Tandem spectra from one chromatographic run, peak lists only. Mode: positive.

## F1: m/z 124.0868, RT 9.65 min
strong (>30%): 124.087
weak (<5%): 83.062

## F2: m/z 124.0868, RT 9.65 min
strong (>30%): 124.087
medium (5-30%): 123.091 124.037
weak (<5%): 124.119

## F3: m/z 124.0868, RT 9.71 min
strong (>30%): 124.087
weak (<5%): 83.063

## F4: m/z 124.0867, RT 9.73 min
strong (>30%): 124.086
weak (<5%): 95.084

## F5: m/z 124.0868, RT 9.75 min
strong (>30%): 124.087
medium (5-30%): 83.057

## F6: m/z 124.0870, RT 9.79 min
strong (>30%): 124.088
medium (5-30%): 83.060

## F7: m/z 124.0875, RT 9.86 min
strong (>30%): 124.088
weak (<5%): 84.043

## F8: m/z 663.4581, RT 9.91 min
strong (>30%): 327.081 383.146 439.205 495.269 551.329 607.394 663.458
medium (5-30%): 251.049 328.080 384.146 440.208 496.278 552.332 608.401

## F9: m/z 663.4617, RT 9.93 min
strong (>30%): 327.083 383.145 439.209 495.272 551.338 607.399 663.458
medium (5-30%): 251.046 307.109 384.151 440.213 496.274 552.350 608.402

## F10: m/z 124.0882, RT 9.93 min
strong (>30%): 124.088
weak (<5%): 81.070 84.055 107.062

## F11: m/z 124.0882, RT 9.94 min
strong (>30%): 124.088
medium (5-30%): 123.093 124.043
weak (<5%): 123.072 124.060

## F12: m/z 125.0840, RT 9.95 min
strong (>30%): 125.084
medium (5-30%): 81.067 82.030 83.062 84.058
weak (<5%): 84.043 97.078

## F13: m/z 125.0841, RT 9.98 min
strong (>30%): 125.082
medium (5-30%): 82.048 84.042

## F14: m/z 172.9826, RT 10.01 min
strong (>30%): 90.977 104.993
medium (5-30%): 87.978 141.018 150.959 172.984
